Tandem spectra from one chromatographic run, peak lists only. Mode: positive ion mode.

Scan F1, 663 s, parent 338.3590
strong (>30%): 321.316 303.306 256.264
medium (5-30%): 322.318 304.309 298.310 257.267 254.247 212.204 198.185 195.177 177.164 170.155 163.150 156.138 149.132 142.123 139.114 135.118 128.107 125.134 125.097 123.118 121.102 114.092 111.119 111.081 109.103 100.077 97.101 95.086 85.101 83.086 81.070 71.088 69.070

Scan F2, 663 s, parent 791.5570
strong (>30%): 791.529
weak (<5%): 791.693 791.617 791.439 790.632 790.518

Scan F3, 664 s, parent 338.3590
strong (>30%): 321.316 303.304 256.264 97.101 95.086 83.086
medium (5-30%): 322.319 304.307 268.263 257.266 254.247 184.170 177.163 170.153 163.148 156.138 153.129 149.134 142.124 139.113 137.133 135.118 128.107 125.134 125.098 123.117 121.102 114.093 111.117 111.081 109.102 100.077 97.065 85.101 81.070 69.070

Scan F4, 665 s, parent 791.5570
strong (>30%): 535.287

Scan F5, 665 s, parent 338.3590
strong (>30%): 321.316 303.305 256.264 149.133 135.118 111.118 97.102 83.086
medium (5-30%): 322.319 304.308 254.248 198.186 191.180 184.170 177.164 170.155 163.148 156.139 153.128 142.123 139.113 137.134 128.108 125.134 125.096 123.117 121.102 114.092 111.081 109.102 100.077 95.086 85.102 81.070 71.086 69.071

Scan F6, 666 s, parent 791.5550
strong (>30%): 184.075

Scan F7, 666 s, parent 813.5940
strong (>30%): 535.271 355.070 281.051
medium (5-30%): 536.273 534.266 429.090 415.039 357.068 356.070 341.015 295.103 282.052 221.085 184.075 147.067
weak (<5%): 537.276 222.084

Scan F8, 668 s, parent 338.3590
strong (>30%): 321.316 303.305 135.117 111.117 97.102 83.086
medium (5-30%): 322.319 304.309 240.233 226.217 212.202 198.186 184.170 177.165 170.155 163.149 156.139 153.128 149.133 142.123 139.113 137.133 128.108 125.133 125.097 123.117 121.102 114.092 111.081 109.102 100.076 97.065 95.086 85.102 81.070 69.070

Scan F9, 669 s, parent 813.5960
strong (>30%): 535.269 356.072 355.070 281.051
medium (5-30%): 536.272 534.261 503.111 429.090 415.037 357.070 341.018 282.053 221.084 184.071 147.066
weak (<5%): 537.273 266.999 222.084

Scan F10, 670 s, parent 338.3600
strong (>30%): 321.316 303.305 135.118 111.117 97.102 83.086
medium (5-30%): 322.318 304.309 254.248 240.232 226.217 212.201 198.185 184.171 177.164 170.155 163.149 156.139 149.133 142.123 139.113 128.108 125.133 125.097 123.118 121.102 114.093 111.081 109.102 100.076 97.066 95.086 85.102 81.070 71.086 69.070

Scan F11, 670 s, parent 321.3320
strong (>30%): 303.304 284.295 282.051 281.051 109.102 97.101 83.086
medium (5-30%): 305.311 304.311 283.048 265.020 221.221 177.162 165.164 163.149 151.146 149.134 137.141 137.130 135.116 125.132 124.118 123.119 121.101 111.117 111.082 110.106 97.067 95.085 93.070 85.101 81.069 69.071 55.054
weak (<5%): 282.220 96.088

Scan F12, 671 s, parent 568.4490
strong (>30%): 477.370 476.364 430.321 338.261
medium (5-30%): 550.413 431.326 339.264 265.196 239.178 225.166 223.148 221.134 211.148 209.134 201.166 199.150 198.136 197.133 191.144 187.151 186.139 185.132 183.117 175.150 173.132 171.117 159.118 157.102 147.117 145.102 138.105 135.117 133.102 121.102 119.086 109.101

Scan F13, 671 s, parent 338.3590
strong (>30%): 321.315 303.305 135.117 111.118 97.102 95.086 83.086
medium (5-30%): 322.319 304.309 256.264 226.217 212.202 198.185 177.164 170.155 163.148 156.139 153.128 149.133 142.124 139.113 137.133 128.107 125.133 125.097 123.117 121.102 114.092 111.081 109.102 107.086 100.076 85.101 81.070 71.086 69.070

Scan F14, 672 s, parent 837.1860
strong (>30%): 837.194
medium (5-30%): 613.477 357.067
weak (<5%): 835.589 835.544 821.557 751.481 678.623 678.597 660.591 614.484 579.280 507.107 506.108 504.108 470.338 469.323 449.362 431.089 393.304 359.078 359.062 358.070 356.069 355.072 297.103 283.049 281.053 222.086

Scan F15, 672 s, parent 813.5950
strong (>30%): 535.270 355.070 281.050
medium (5-30%): 536.276 534.261 503.110 429.087 415.039 357.067 356.070 341.018 282.053 221.085 147.067
weak (<5%): 504.115 430.089 266.997 222.087 133.086

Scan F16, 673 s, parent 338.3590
strong (>30%): 321.314 303.305 256.264 135.117 97.102 83.086
medium (5-30%): 322.318 304.307 282.278 268.263 254.248 226.215 212.203 177.164 170.154 163.148 156.138 153.129 149.133 142.123 139.112 128.108 125.134 125.097 123.118 121.102 114.092 111.117 111.081 109.102 107.086 100.076 95.085 85.101 81.070 69.069

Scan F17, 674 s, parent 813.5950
strong (>30%): 535.268 355.070 281.052
medium (5-30%): 536.270 534.263 503.108 429.089 415.035 357.068 356.071 341.018 282.052 221.084 147.066
weak (<5%): 430.087 416.036 295.103 267.000 207.032

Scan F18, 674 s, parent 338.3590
strong (>30%): 321.315 303.305 256.264 111.118 97.102 83.086
medium (5-30%): 322.319 304.310 254.247 240.234 226.217 184.169 177.164 170.154 163.148 156.139 153.127 149.133 142.123 139.112 135.117 128.107 125.134 125.097 123.117 121.102 114.092 111.081 109.102 100.076 97.065 95.086 85.102 81.070 71.086 69.071

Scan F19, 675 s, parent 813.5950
strong (>30%): 535.269 355.070 281.051
medium (5-30%): 536.273 534.260 429.090 415.035 357.068 356.071 341.017 282.052 221.085 147.066
weak (<5%): 537.274 503.108 430.086 295.102 222.085 207.032

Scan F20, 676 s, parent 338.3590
strong (>30%): 321.315 303.305 97.102 83.086
medium (5-30%): 322.319 304.308 268.263 256.264 254.249 240.232 212.202 184.170 177.163 170.154 163.148 156.138 153.128 149.133 142.123 139.113 135.118 128.107 125.133 125.096 123.117 121.102 114.092 111.117 111.082 109.102 100.076 95.086 85.101 81.070 71.086 69.070

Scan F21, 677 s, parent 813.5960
strong (>30%): 535.270 355.070 281.052
medium (5-30%): 536.272 534.265 503.106 429.089 415.038 357.067 356.071 341.020 295.101 282.051 267.002 221.084 147.067
weak (<5%): 504.114 430.084 222.083 207.033

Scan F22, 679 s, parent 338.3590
strong (>30%): 321.315 303.304 256.263 111.118 97.102 95.086 83.086
medium (5-30%): 322.317 304.306 298.310 226.217 205.196 198.186 184.171 177.165 170.155 163.148 156.139 149.133 142.125 137.135 135.117 128.107 125.133 125.097 123.117 121.101 114.092 111.081 109.102 100.077 97.066 85.101 81.070 71.086 69.070

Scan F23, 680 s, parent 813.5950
strong (>30%): 535.269 355.070 281.052
medium (5-30%): 536.273 534.260 503.105 429.088 415.035 357.068 356.071 341.017 282.052 221.085 147.067
weak (<5%): 295.104 283.046 267.001 222.086

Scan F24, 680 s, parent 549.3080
strong (>30%): 549.287
weak (<5%): 549.497 549.452 549.414 549.356 549.211 548.435 548.283

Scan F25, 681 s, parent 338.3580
strong (>30%): 322.317 321.315 303.305 256.264 135.117 128.108 111.117 97.102 83.086
medium (5-30%): 304.308 298.311 282.278 257.265 254.250 226.218 212.202 205.192 191.181 177.165 170.156 163.149 149.135 142.123 139.111 125.134 125.096 123.118 121.103 114.091 111.080 109.102 100.077 95.086 85.102 81.070 69.070

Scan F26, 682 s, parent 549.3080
strong (>30%): 511.490 510.347 313.180 305.138 262.255 254.245 177.112 166.089 133.086 89.059

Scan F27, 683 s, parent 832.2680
strong (>30%): 356.071 355.070 281.051
medium (5-30%): 577.123 504.106 503.108 430.090 429.088 415.034 357.068 341.018 295.103 282.051 221.085
weak (<5%): 578.126 505.106 431.085 416.035 358.068 283.049 222.085

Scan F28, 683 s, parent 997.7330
strong (>30%): 997.700
weak (<5%): 997.797 997.608 997.582 996.677

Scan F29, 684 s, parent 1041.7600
strong (>30%): 1041.726
weak (<5%): 1041.822 1041.628

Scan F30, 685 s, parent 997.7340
strong (>30%): 997.701
weak (<5%): 997.793 997.605

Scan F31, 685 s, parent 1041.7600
strong (>30%): 1041.727
weak (<5%): 1041.824 1041.630

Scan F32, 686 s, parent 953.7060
strong (>30%): 953.675
weak (<5%): 953.769 953.587 953.539

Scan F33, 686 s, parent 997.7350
strong (>30%): 997.701
weak (<5%): 997.798 997.602

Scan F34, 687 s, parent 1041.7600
strong (>30%): 1041.727
weak (<5%): 1041.824 1041.634

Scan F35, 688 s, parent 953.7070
strong (>30%): 953.674
weak (<5%): 953.772 953.580 953.499

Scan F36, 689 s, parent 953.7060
strong (>30%): 953.674
weak (<5%): 953.776 953.575 953.494

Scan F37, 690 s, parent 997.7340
strong (>30%): 997.701
weak (<5%): 997.793 997.607

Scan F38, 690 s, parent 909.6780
strong (>30%): 909.648
weak (<5%): 909.744 909.547

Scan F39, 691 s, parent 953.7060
strong (>30%): 953.674
weak (<5%): 953.772 953.582

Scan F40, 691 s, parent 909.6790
strong (>30%): 909.648
weak (<5%): 910.057 909.746 909.546

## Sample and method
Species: Camellia sinensis
Study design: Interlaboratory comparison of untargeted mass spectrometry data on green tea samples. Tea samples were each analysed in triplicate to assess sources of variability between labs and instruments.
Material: green tea
Data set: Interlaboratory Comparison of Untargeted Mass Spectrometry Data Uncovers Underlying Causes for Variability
